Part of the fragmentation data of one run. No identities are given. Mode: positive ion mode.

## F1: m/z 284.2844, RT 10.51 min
strong (over 20%) at m/z 95.0847,123.1118,128.9679,177.1655,201.1797,203.9899,216.1152,218.9921,219.1335,224.2005,233.8899,240.2392,243.8838,249.8565,261.8962,277.1703,282.2774.

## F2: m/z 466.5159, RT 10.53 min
strong (over 20%) at m/z 158.9608,214.2466,226.9522,228.9577,242.2887,269.2978,270.3228,284.8235,301.1364,320.2750,352.7991,362.9360,364.2643,374.9355,378.8574,398.2440,400.8179,404.0280,412.4485,427.2473,430.9206,445.3720,463.3204,464.7009.

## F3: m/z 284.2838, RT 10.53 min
strong (over 20%) at m/z 174.0402,225.1371,261.8929,262.0862,262.7697,266.1715.

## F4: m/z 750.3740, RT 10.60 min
strong (over 20%) at m/z 226.9502,709.3793,710.3792,711.3801,712.3805,747.4894.
medium (5 to 20%) at m/z 147.1252,158.9671,174.9339,180.0673,211.1523,222.2139,228.1392,242.9333,244.1042,294.1966,390.3162,391.9655,442.8677,457.2780,463.1187,525.3467,583.8826,693.3527,713.3861,746.8475,747.8451,748.8557.

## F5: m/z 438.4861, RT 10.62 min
strong (over 20%) at m/z 129.0220,175.1314,211.1494,226.9503,227.8657,242.3041,247.7435,264.9291,284.2928,284.8603,288.9190,298.9161,299.9700,301.1397,303.8848,314.9155,322.0617,323.2665,337.2743,337.8960,369.0431,369.8349,371.1609,374.1418,377.3285,401.4794,410.8774,436.4743.

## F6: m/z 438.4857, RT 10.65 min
strong (over 20%) at m/z 44.9154,147.0046,172.1130,173.0360,186.2207,210.0202,216.9234,226.9597,242.2834,281.0972,282.3131,286.3066,300.9948,301.8794,311.2005,327.1825,335.2307,342.6947,343.6865,346.7891,371.1648,378.0751,384.6748,420.6740,423.3479,434.2777,436.1669,436.3365.

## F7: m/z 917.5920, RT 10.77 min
strong (over 20%) at m/z 158.9657,217.1082,226.9520,306.0908,315.0959,333.0989,362.9369,379.9236,388.2433,391.2767,399.2179,430.9163,442.9268,444.8683,528.8246,578.4807,595.8613,608.3683,613.1542,685.4765,691.4245,758.3071,857.5888,857.6071,858.6057,913.6796,914.6624,915.6441.

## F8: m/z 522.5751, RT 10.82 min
strong (over 20%) at m/z 184.8868,270.3222,282.3100,321.8621,333.6694,365.2072,388.8514,457.3680,465.5081,510.2800,519.3250,520.5822,520.8273.
medium (5 to 20%) at m/z 163.9585,225.1465,226.9506,227.8600,234.8924,251.1133,254.8837,270.2852,298.3112,309.2656,326.3409,393.4726,441.2948,481.8726,519.3930.

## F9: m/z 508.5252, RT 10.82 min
strong (over 20%) at m/z 158.1569,194.0845,216.9030,226.9491,256.2633,257.2618,271.3070,282.3067,284.2946,291.9108,297.0749,298.3096,310.3060,340.3593,361.2131,365.0094,370.9270,373.1612,373.2151,397.2440,399.0271,439.1359,440.1750,451.8006,465.3749,466.3888,498.3910,506.5666.

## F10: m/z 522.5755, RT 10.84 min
strong (over 20%) at m/z 129.0763,158.9713,184.8866,184.9095,226.9420,252.8747,268.3026,282.1526,319.8832,320.8596,344.9754,354.1964,371.2373,388.8507,453.1720,481.2870,493.1128,506.5638,519.8191,520.5875.

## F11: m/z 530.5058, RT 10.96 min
strong (over 20%) at m/z 226.9509.
medium (5 to 20%) at m/z 107.9651,135.0573,156.9479,213.1820,216.9296,254.2456,278.2485,284.8219,322.8629,328.8158,329.2057,336.8182,336.8438,344.2074,346.7896,360.0304,362.8038,362.9482,363.1564,379.8424,422.8819,431.9298,451.2385,487.8419,499.9254,527.4529,528.5464.

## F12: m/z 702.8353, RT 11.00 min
strong (over 20%) at m/z 158.9647,226.9526,362.9273,430.9142,498.8996,566.8907.
medium (5 to 20%) at m/z 158.9915,211.0948,222.0126,281.1142,294.9517,320.8632,348.1956,416.2570,431.9043,431.9326,435.1745,494.5606,496.5933,499.9006,500.9103,566.9622,567.1773,669.4667,669.9675,699.4957,700.4372,700.9930.

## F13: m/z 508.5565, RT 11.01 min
strong (over 20%) at m/z 256.2625,508.5489.
medium (5 to 20%) at m/z 123.1163,156.9827,226.9504,230.0736,243.1230,257.2669,284.2928,288.7064,298.3113,298.9751,304.0032,306.8958,312.8039,317.7904,354.3916,406.2236,441.3159,442.9061,469.8080,489.8042,501.7470,506.5573.

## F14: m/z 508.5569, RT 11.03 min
strong (over 20%) at m/z 217.0730,226.9516,227.9500,240.2700,241.2397,252.8794,256.2596,256.2979,270.3211,271.3168,284.3099,285.3023,327.1755,348.1805,352.9466,371.1608,435.2573,441.3030,442.3029,443.2996,460.3778,464.9499,465.1216,465.1516,466.8315,469.7818,490.7206,506.5641.

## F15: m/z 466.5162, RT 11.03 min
strong (over 20%) at m/z 158.9615,208.9947,212.2355,214.2496,226.9498,242.2826,246.9768,292.9624,303.0668,327.8670,352.8906,362.9300,388.7807,400.7901,402.1460,430.9180,431.2637,453.2061,461.3648,462.2673,463.4276,464.5169.

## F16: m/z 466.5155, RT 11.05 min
strong (over 20%) at m/z 144.0873,149.0654,158.9644,184.8893,211.0916,226.9576,242.2825,260.8793,268.2927,270.3242,295.8376,352.7915,385.2191,402.2576,406.2753,423.2906,450.5024,463.7831,464.3834,464.5230.

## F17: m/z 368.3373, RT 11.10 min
strong (over 20%) at m/z 282.3168,283.3208,326.3422.
medium (5 to 20%) at m/z 101.0592,135.0549,147.1158,159.9693,169.0667,184.8886,204.1236,219.0983,228.9790,242.9214,252.8773,273.1494,296.2900,298.3182,299.7844,308.3275,309.3318,312.3330,313.3322,320.8690,323.9187,324.3217,325.8163,327.1361,327.3449.

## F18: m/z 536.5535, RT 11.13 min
strong (over 20%) at m/z 135.0524,205.0884,226.9510,230.9254,240.2637,269.3042,281.2974,282.3130,284.2969,302.1387,318.7975,400.1924,450.4896,453.7991,483.5294,489.8130,499.2617,505.0820,508.9181,520.5958,533.2546,533.3197,533.8109,533.8476,534.5560,534.8736.

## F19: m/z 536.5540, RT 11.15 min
strong (over 20%) at m/z 129.0537,168.9759,186.0670,198.9995,203.0726,223.9084,226.9526,230.9375,230.9738,233.1781,238.2504,240.2730,254.9439,256.2564,284.2975,301.8172,318.7772,326.3299,336.9261,373.1802,399.0715,471.3376,487.8104,489.8214,520.5516,521.5925,533.3331,533.8295.

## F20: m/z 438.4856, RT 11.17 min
strong (over 20%) at m/z 158.9691,176.9671,186.2194,201.2252,214.2512,216.2589,242.2822,253.8840,258.8777,265.9317,311.9564,321.8643,329.0758,334.3391,346.8528,364.4435,369.0477,370.1458,371.1720,372.9617,373.1616,374.1696,375.6726,376.9737,383.3962,412.6957,430.7106,436.0097.

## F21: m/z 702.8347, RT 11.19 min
strong (over 20%) at m/z 158.9653,226.9526,362.9307,430.9159,498.8981,566.8986.
medium (5 to 20%) at m/z 100.9263,189.0574,193.0435,244.9638,273.1693,273.1923,336.9352,347.1864,357.9452,383.2286,437.1825,479.3773,499.9253,517.5446,524.5728,529.3425,567.8915,634.8810,646.1889,669.9733,670.4557,699.9294.

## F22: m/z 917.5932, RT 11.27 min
strong (over 20%) at m/z 132.9905,226.9517,247.0913,251.1262,287.0852,291.0888,293.1741,294.1789,305.1005,323.1138,351.1074,352.1075,362.9279,407.1845,430.9174,431.9175,503.3268,655.4143,745.4797,790.0351,808.5494,857.6146,858.6182,859.6245,861.6403,914.6741,915.6290,915.6772.

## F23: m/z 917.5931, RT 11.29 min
strong (over 20%) at m/z 158.9637,226.9521,277.1106,289.0976,293.1743,305.1003,323.1118,333.0913,351.1078,379.1804,675.2906,805.5042,857.6199,859.6182,914.6787.
medium (5 to 20%) at m/z 216.9175,240.1527,242.9242,306.8935,372.1597,442.2776,464.3362,483.8185,495.5821,565.9924,579.2554,805.1899,858.6251.

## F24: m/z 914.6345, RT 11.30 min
strong (over 20%) at m/z 72.0394,109.0014,158.9654,226.9504,237.1304,293.1720,305.0920,309.0940,311.1057,315.0865,333.0964,351.1105,391.2902,392.2968,401.2324,538.2371,583.2282,588.2491,632.2478,745.4824,746.4843,857.6031,858.6090,910.5483,911.6042,911.6645,912.6295,912.6882.

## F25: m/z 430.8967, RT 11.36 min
strong (over 20%) at m/z 226.9508.
medium (5 to 20%) at m/z 116.9565,158.9636,184.8864,200.8664,209.8933,227.9557,230.9798,266.9935,318.8730,319.0792,320.8617,332.3398,362.9094,364.2148,384.6747,428.2350.
weak (up to 5%) at m/z 109.0783,213.0829,226.7465,228.9502,268.3057,294.9401,362.9377,390.3714,429.3313.

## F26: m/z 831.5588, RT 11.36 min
strong (over 20%) at m/z 147.0094,158.9624,226.9521,352.8043,362.9286,486.0404,498.9004,607.3466,719.4683,720.4890,722.4905.
medium (5 to 20%) at m/z 159.9691,205.1597,209.1270,216.9196,228.9637,229.9586,282.1559,352.9352,353.0960,447.8997,472.9012,505.3684,556.9376,589.3250,600.8022,700.8920,829.1013.

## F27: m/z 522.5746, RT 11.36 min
strong (over 20%) at m/z 179.0966,181.9364,184.8881,184.9853,185.8905,216.9214,232.1398,238.1828,268.2950,270.3111,270.9856,271.2806,284.2968,291.1494,294.2104,313.9803,320.8587,320.9056,352.8866,385.1862,397.8706,438.9603,480.5189,481.3568,490.2927,503.5490,520.5849,521.0494.

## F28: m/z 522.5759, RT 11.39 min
strong (over 20%) at m/z 168.0922,168.1877,184.8898,185.8878,243.2872,255.2871,260.1308,270.2751,270.3128,278.9257,318.8730,320.8632,328.8441,359.2937,367.1606,388.8617,426.0015,430.9121,435.4748,449.5060,456.8569,464.5162,475.4322,480.5097,483.3544,492.3882,519.4651,520.5798.

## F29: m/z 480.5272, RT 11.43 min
strong (over 20%) at m/z 98.9841,154.0515,200.2014,210.1358,215.0632,216.9148,226.9506,229.2682,242.2906,256.2646,273.9756,276.9385,277.1737,284.2999,359.2602,362.4056,370.2068,381.3035,400.8740,411.1079,438.4789,442.2988,463.5135,477.2484,477.3223,478.4898,478.5307,479.0153.

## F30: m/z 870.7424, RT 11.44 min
strong (over 20%) at m/z 226.9514,430.9032,498.9022,566.8957.
medium (5 to 20%) at m/z 67.9207,91.9782,120.9900,158.9627,195.0006,210.1560,228.9479,242.9275,279.1388,294.9406,343.8565,362.9273,420.8622,425.8828,430.9465,431.9047,459.2299,488.8752,543.4004,545.3322,566.7649,570.8423,585.5052,634.8698.

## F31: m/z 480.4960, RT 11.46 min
strong (over 20%) at m/z 194.1093,198.1228,228.2333,228.2684,243.9397,256.2640,256.2949,257.2722,257.3042,263.1345,270.7761,274.1467,284.2796,301.2194,306.3220,354.3763,355.2611,362.9398,369.7931,411.1198,435.0371,441.3071,442.3823,459.2553,465.3061,477.4971,478.4358,478.5063.

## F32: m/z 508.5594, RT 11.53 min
strong (over 20%) at m/z 98.1028,105.0707,111.1165,123.1205,125.0916,202.9336,226.2522,226.9563,235.1241,256.2675,257.2561,268.3057,271.3264,276.8024,283.3038,284.3264,285.2971,302.9765,340.3626,439.1502,441.2985,455.2630,458.1425,464.5184,475.3125,502.9194,505.5115,506.5401.

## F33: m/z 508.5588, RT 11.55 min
strong (over 20%) at m/z 158.9713,164.9205,181.1668,226.9526,228.2355,254.2833,256.2612,257.2754,270.3134,271.3200,272.8137,276.8754,284.3115,317.6588,319.7836,336.7994,424.8152,439.1022,439.1356,440.1454,443.3120,492.4943,493.3118,505.2969,505.8026,506.2593,506.4787,506.5586.

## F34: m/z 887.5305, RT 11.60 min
strong (over 20%) at m/z 226.9527,362.9277,531.2380,549.2572,559.2372,591.2596,592.2552,608.2560,609.2662,610.2695,611.2888,869.5551.
medium (5 to 20%) at m/z 158.9646,167.9578,270.9754,320.8624,377.2971,430.9136,447.9202,516.2556,532.2354,548.2445,550.2460,583.8868,614.8325,822.7455,823.2594,885.6406.

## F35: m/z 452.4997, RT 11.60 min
strong (over 20%) at m/z 134.9990,158.9635,175.1075,199.9195,228.2412,251.0056,381.1419,413.2566,435.3477,450.4258.

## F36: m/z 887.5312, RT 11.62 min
strong (over 20%) at m/z 226.9530,531.2335,591.2598,609.2704,610.2825,885.6208.
medium (5 to 20%) at m/z 299.1606,313.1909,362.9280,362.9814,414.8649,430.9100,484.3570,488.2192,516.2599,524.8179,536.3661,536.3984,549.2536,550.2536,559.2331,592.2628,593.2579,608.2624,611.2726,692.8273,869.5650,885.5659.

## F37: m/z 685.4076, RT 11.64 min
strong (over 20%) at m/z 124.0478,158.8511,158.9632,200.9542,216.9178,226.9519,242.9245,243.1821,293.2422,326.2225,348.2849,362.9276,374.2466,374.8629,395.2001,396.2691,452.2791,465.2251,475.7889,486.8007,550.9802,595.8230,603.4503,627.3207,665.9474,683.4315,683.5002,683.5714.

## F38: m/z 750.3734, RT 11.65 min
strong (over 20%) at m/z 226.9550,430.9186,685.4384,709.3775,710.3837,711.3766,712.3836.
medium (5 to 20%) at m/z 132.9882,158.9700,186.0320,187.0922,296.2216,323.3531,336.2487,388.8439,412.8372,442.2699,447.9150,483.5347,494.5909,498.3115,545.3511,694.3556,746.6789,746.8479,747.5455,747.8456,748.5753.

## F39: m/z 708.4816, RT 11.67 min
strong (over 20%) at m/z 226.9518,439.2041,495.2647,496.2692,551.3271,607.3880,663.4553,664.4603.
medium (5 to 20%) at m/z 158.9643,200.0016,243.9451,383.1357,440.2113,441.1945,497.2607,552.3337,571.3751,573.4559,578.1602,604.7217,608.3970,609.3888,645.5156,665.4517,690.7027,705.4730,706.1530,706.4799.

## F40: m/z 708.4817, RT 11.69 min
strong (over 20%) at m/z 495.2656,496.2651,551.3250,607.3899,663.4531,664.4575.
medium (5 to 20%) at m/z 226.9542,362.9294,383.1380,439.2041,440.2072,497.2779,552.3294,608.3909,665.4606,704.5174.
weak (up to 5%) at m/z 304.1177,371.1631,441.2131,616.2434,627.0462,663.5660,670.4847,674.3917,687.4740,705.1499,705.4739,706.1268.

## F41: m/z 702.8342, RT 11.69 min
strong (over 20%) at m/z 158.9646,226.9518,362.9283,430.9141,495.2717,551.3253,566.8900,663.4492.
medium (5 to 20%) at m/z 90.9832,257.1575,294.9362,428.9813,431.9184,439.2096,498.8952,560.7677,567.8790,607.3900,634.8808,634.9755,635.8885,698.9977,699.4412,699.5078,699.6288,700.5259,700.6592,700.7438.

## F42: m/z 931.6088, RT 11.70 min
strong (over 20%) at m/z 226.9577,264.1267,275.1587,305.0995,323.1139,362.9269,388.8674,759.5024,796.7964,819.5173,868.6740,871.6298,927.6765,928.6882,928.7911,929.6893.
medium (5 to 20%) at m/z 200.9484,243.9429,270.1544,270.2558,278.1256,327.1505,427.2600,453.2487,538.6877,540.9212,725.1205,929.5798.

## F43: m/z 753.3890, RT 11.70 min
strong (over 20%) at m/z 685.4363,686.4385,711.3765.
medium (5 to 20%) at m/z 158.0694,158.9623,168.1208,226.9537,294.9337,298.2047,336.9240,342.8645,343.2184,362.9254,370.9616,422.2843,498.9004,523.2194,599.0577,620.5112,686.5517,687.4355,709.3793,710.3835,711.0035,712.3901,713.3778,726.4878,751.5036.

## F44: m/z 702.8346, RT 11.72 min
strong (over 20%) at m/z 158.9644,226.9521,362.9289,430.9171,495.2676,566.8915,663.4531,699.4894.
medium (5 to 20%) at m/z 174.9554,227.9546,258.1481,266.9680,286.1657,301.8938,431.0700,431.9217,437.3115,439.2030,453.0542,498.9054,551.3260,607.4417,634.8715,653.4542,670.4802,685.4323,699.9930,700.4904.

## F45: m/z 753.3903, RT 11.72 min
strong (over 20%) at m/z 685.4384,686.4390.
medium (5 to 20%) at m/z 158.9650,189.1505,226.9541,391.2929,412.9141,430.9074,447.9133,572.3560,606.3973,666.4561,685.1804,685.5829,687.4326,703.1873,706.9342,709.3773,709.4323,710.3887,711.3781,712.3862,749.5111.
weak (up to 5%) at m/z 145.0975,200.9599,424.2501,472.9151,609.3759.

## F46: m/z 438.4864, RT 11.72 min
strong (over 20%) at m/z 140.1019,214.2557,215.2649,240.2673,255.0810,301.1922,352.6929,369.1127,371.1669,372.1628,399.1985,433.9053.

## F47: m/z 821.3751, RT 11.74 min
strong (over 20%) at m/z 161.1080,226.9529,685.4371,686.4393.
medium (5 to 20%) at m/z 133.0754,157.0976,158.9613,159.9744,162.1314,209.1389,219.9122,352.9135,362.9270,433.2463,444.8604,447.9035,456.9599,489.8112,495.2684,517.8797,525.8258,619.3704,686.5877,687.4487,774.5898,818.6373,819.4974,819.5876.

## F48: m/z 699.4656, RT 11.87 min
strong (over 20%) at m/z 158.9651,226.9524,362.9287,430.9109,498.8967.
medium (5 to 20%) at m/z 187.0919,216.9190,225.0296,227.9565,227.9951,252.8699,341.1711,380.9079,408.7986,420.8742,425.1888,431.0735,431.9199,447.3147,496.2870,555.6142,566.8913,567.8900,606.8768,610.3580,634.8737,657.4916,697.6570.

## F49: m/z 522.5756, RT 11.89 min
strong (over 20%) at m/z 184.8953,226.9503,252.8825,268.2928,270.3220,271.3174,284.2998,294.9039,298.3523,306.1339,308.3247,320.8620,337.0589,352.8905,362.9285,385.1864,405.2932,430.0576,464.5144,469.3547,488.3294,514.6953,518.4815,519.5182,519.8193,519.9645,520.5797.

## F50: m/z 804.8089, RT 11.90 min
strong (over 20%) at m/z 146.1195,226.9543,430.9095,498.8980,634.8756.
medium (5 to 20%) at m/z 100.1120,158.9663,185.9259,227.9632,228.9638,294.9430,320.1468,362.9209,362.9854,386.2301,423.2130,431.9318,438.5145,494.5770,566.8922,615.5564,623.4351,635.8680,702.8607,707.3724,743.6898,772.3193,802.7352.

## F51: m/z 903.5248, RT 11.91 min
strong (over 20%) at m/z 226.9530,227.9527,362.9239,566.8885,575.2623,661.3024,832.5937.
medium (5 to 20%) at m/z 293.1770,294.9450,430.9182,473.2421,488.2698,504.5233,558.8416,576.2631,593.2678,625.3349,627.2699,634.8752,651.0436,662.3023,702.8602,771.8458,833.6110,838.8360,900.6811,901.6561,901.7432.

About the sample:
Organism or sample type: Cyanobacteria
Instrument: maXis
Preparation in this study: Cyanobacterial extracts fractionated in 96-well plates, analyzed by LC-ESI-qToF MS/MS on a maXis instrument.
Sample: method: LC-ESI-qToF MS/MS, maXis
Project: Cyanobacteria
